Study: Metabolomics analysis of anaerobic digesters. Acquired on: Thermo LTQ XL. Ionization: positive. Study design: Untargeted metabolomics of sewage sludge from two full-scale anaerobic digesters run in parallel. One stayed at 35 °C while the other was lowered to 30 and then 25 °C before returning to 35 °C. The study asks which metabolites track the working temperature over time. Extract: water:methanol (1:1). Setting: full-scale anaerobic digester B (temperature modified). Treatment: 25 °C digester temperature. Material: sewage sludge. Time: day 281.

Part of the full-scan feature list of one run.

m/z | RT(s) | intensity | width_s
167.110 | 869 | 1.3e4 | 12
246.181 | 869 | 1.3e4 | 12
268.097 | 870 | 2.0e4 | 17
199.001 | 870 | 1.1e4 | 17
158.012 | 871 | 2.6e5 | 24
287.116 | 871 | 8.8e4 | 66
98.975 | 871 | 4.9e4 | 6
479.279 | 871 | 2.4e4 | 17
256.949 | 871 | 2.2e4 | 11
204.141 | 871 | 1.7e4 | 38
124.024 | 871 | 1.2e4 | 15
183.061 | 872 | 1.1e5 | 18
201.071 | 872 | 3.8e4 | 13
286.120 | 872 | 2.3e4 | 16
158.983 | 872 | 2.0e4 | 8
167.048 | 872 | 1.6e4 | 22
146.094 | 872 | 1.4e4 | 10
420.279 | 872 | 9.6e3 | 5
202.056 | 873 | 5.2e4 | 22
414.321 | 873 | 1.6e4 | 9
139.989 | 873 | 1.3e4 | 67
165.013 | 873 | 9.9e3 | 6
175.118 | 874 | 4.0e4 | 19
200.018 | 874 | 4.0e4 | 12
186.042 | 874 | 2.8e4 | 15
325.069 | 874 | 1.8e4 | 8
286.107 | 874 | 1.7e4 | 11
166.113 | 874 | 1.4e4 | 16
326.067 | 875 | 1.4e4 | 54
102.033 | 876 | 1.5e4 | 7
240.986 | 876 | 1.4e4 | 22
320.978 | 876 | 1.3e4 | 15
200.011 | 876 | 1.1e4 | 6
196.952 | 877 | 2.7e5 | 5
165.109 | 877 | 2.7e5 | 27
157.999 | 877 | 1.1e4 | 30
199.180 | 877 | 8.8e3 | 18
98.975 | 877 | 4.9e4 | 9
59.061 | 877 | 2.6e4 | 4
59.073 | 877 | 8.0e3 | 20
117.113 | 878 | 1.3e4 | 4
59.061 | 879 | 1.8e4 | 6
222.026 | 879 | 1.3e4 | 16
192.544 | 879 | 1.2e4 | 18
286.107 | 879 | 1.1e4 | 12
259.060 | 879 | 1.0e4 | 20
317.989 | 880 | 3.5e4 | 29
243.287 | 880 | 1.7e4 | 35
274.274 | 880 | 1.2e4 | 12
199.941 | 880 | 1.2e4 | 54
200.035 | 880 | 1.1e4 | 9
181.024 | 880 | 1.1e4 | 9
124.086 | 880 | 9.6e3 | 12
358.012 | 881 | 3.6e4 | 20
159.999 | 881 | 2.0e4 | 27
192.052 | 881 | 1.9e4 | 11
201.020 | 881 | 1.5e4 | 28
355.944 | 881 | 1.2e4 | 11
568.331 | 881 | 9.0e3 | 8
512.929 | 881 | 8.8e3 | 4
158.012 | 882 | 3.7e5 | 7
81.987 | 882 | 5.9e4 | 26
200.018 | 882 | 5.1e4 | 15
218.996 | 882 | 4.3e4 | 5
183.047 | 882 | 3.1e4 | 34
241.528 | 882 | 2.6e4 | 11
200.009 | 882 | 1.3e4 | 19
81.520 | 883 | 2.9e4 | 7
480.280 | 884 | 1.2e4 | 10
208.557 | 884 | 1.2e4 | 25
239.106 | 884 | 1.1e4 | 13
218.037 | 884 | 9.8e3 | 4
241.049 | 885 | 6.5e4 | 76
146.099 | 885 | 1.5e4 | 36
139.999 | 885 | 1.5e4 | 11
98.975 | 885 | 4.6e4 | 5
391.223 | 885 | 1.3e4 | 9
109.076 | 885 | 9.2e3 | 9
256.964 | 886 | 2.7e5 | 55
165.109 | 886 | 2.7e5 | 11
256.973 | 886 | 1.1e5 | 131
143.994 | 886 | 1.7e4 | 48
223.010 | 886 | 1.4e4 | 22
142.034 | 886 | 1.4e4 | 19
207.159 | 886 | 1.4e4 | 5
339.971 | 886 | 1.0e4 | 12
163.132 | 886 | 8.4e3 | 13
98.975 | 888 | 6.8e4 | 4
164.115 | 888 | 3.5e4 | 14
301.984 | 888 | 1.7e4 | 43
330.896 | 888 | 9.3e3 | 20
415.957 | 888 | 9.1e3 | 9
474.974 | 889 | 3.7e4 | 21
240.015 | 889 | 2.3e4 | 47
177.007 | 889 | 2.1e4 | 12
158.988 | 889 | 1.7e4 | 14
257.967 | 889 | 1.4e4 | 26
524.305 | 889 | 1.3e4 | 27
164.128 | 889 | 1.1e4 | 5
320.523 | 889 | 1.1e4 | 9
464.306 | 889 | 8.3e3 | 9
200.027 | 890 | 6.0e4 | 32
200.019 | 890 | 5.9e4 | 51
546.399 | 890 | 2.3e4 | 13
139.991 | 890 | 1.4e4 | 27
228.493 | 890 | 1.1e4 | 7
260.957 | 890 | 1.1e4 | 24
376.022 | 890 | 9.9e3 | 8
193.143 | 890 | 9.0e3 | 9
201.026 | 891 | 3.0e5 | 67
166.106 | 891 | 1.8e5 | 131
414.953 | 891 | 7.9e4 | 34
496.956 | 891 | 2.0e4 | 19
164.049 | 891 | 1.8e4 | 148
82.026 | 891 | 1.2e4 | 18
86.517 | 891 | 1.1e4 | 9
153.089 | 891 | 8.8e3 | 17
398.988 | 891 | 8.4e3 | 15
165.109 | 892 | 2.8e5 | 10
81.987 | 892 | 4.1e4 | 13
572.941 | 892 | 2.6e4 | 10
200.008 | 892 | 1.6e4 | 18
200.036 | 892 | 1.5e4 | 16
338.967 | 892 | 9.8e4 | 61
146.093 | 892 | 2.2e4 | 12
258.971 | 892 | 1.3e4 | 12
262.041 | 892 | 1.3e4 | 19
354.941 | 893 | 1.1e5 | 101
204.015 | 893 | 7.5e4 | 76
141.005 | 893 | 3.2e4 | 26
198.950 | 893 | 2.8e4 | 54
307.488 | 893 | 2.1e4 | 37
512.930 | 893 | 1.2e4 | 32
168.123 | 893 | 8.7e3 | 9
98.975 | 894 | 4.0e4 | 7
320.979 | 894 | 1.8e4 | 17
98.000 | 895 | 8.4e3 | 11
77.071 | 896 | 2.4e4 | 5
259.060 | 896 | 1.3e4 | 15
228.001 | 896 | 8.8e3 | 10
183.548 | 896 | 8.0e3 | 5
260.044 | 897 | 1.9e5 | 53
316.001 | 897 | 6.8e4 | 49
147.112 | 897 | 4.4e4 | 27
90.525 | 897 | 2.9e4 | 3
164.080 | 897 | 1.6e4 | 31
194.708 | 897 | 1.1e4 | 82
122.964 | 897 | 9.2e3 | 5
414.941 | 897 | 8.6e3 | 8
166.113 | 898 | 1.6e4 | 19
223.010 | 898 | 1.5e4 | 9
218.974 | 898 | 1.3e4 | 9
322.990 | 898 | 1.0e4 | 15
124.086 | 898 | 8.4e3 | 7
197.960 | 899 | 1.0e4 | 13
81.520 | 900 | 3.4e4 | 5
200.042 | 900 | 2.7e4 | 19
158.985 | 900 | 2.7e4 | 6
102.033 | 900 | 1.3e4 | 32
191.022 | 900 | 1.9e4 | 31
480.279 | 900 | 1.3e4 | 10
436.944 | 901 | 1.4e4 | 15
286.483 | 901 | 1.4e4 | 14
503.377 | 901 | 9.5e3 | 7
300.024 | 901 | 7.9e3 | 6
98.975 | 902 | 4.7e4 | 10
255.989 | 902 | 2.5e4 | 50
202.019 | 902 | 2.2e4 | 55
256.939 | 902 | 1.6e4 | 18
60.057 | 902 | 1.2e4 | 26
524.305 | 902 | 1.2e4 | 5
164.121 | 902 | 1.1e4 | 12
391.224 | 902 | 8.6e3 | 5
217.049 | 903 | 5.6e4 | 71
356.472 | 903 | 1.8e4 | 12
164.140 | 903 | 1.6e4 | 43
146.094 | 903 | 1.5e4 | 9
611.355 | 903 | 1.4e4 | 26
200.063 | 903 | 1.2e4 | 20
274.274 | 903 | 1.1e4 | 18
268.103 | 903 | 9.0e3 | 9
200.018 | 904 | 3.8e4 | 6
277.478 | 904 | 2.2e4 | 29
131.162 | 904 | 1.1e4 | 8
123.091 | 905 | 3.4e5 | 4
391.284 | 905 | 1.4e4 | 25
192.544 | 905 | 1.1e4 | 7
256.951 | 906 | 2.0e4 | 14
286.119 | 906 | 1.9e4 | 8
199.001 | 906 | 9.1e3 | 8
257.976 | 906 | 8.9e3 | 14
590.425 | 906 | 8.9e3 | 5
377.006 | 907 | 4.4e4 | 50
167.110 | 907 | 1.4e4 | 12
208.012 | 907 | 1.0e4 | 17
82.026 | 907 | 1.0e4 | 25
118.086 | 908 | 2.6e4 | 40
207.159 | 908 | 8.6e3 | 9
118.086 | 908 | 2.4e4 | 10
104.107 | 908 | 2.2e4 | 5
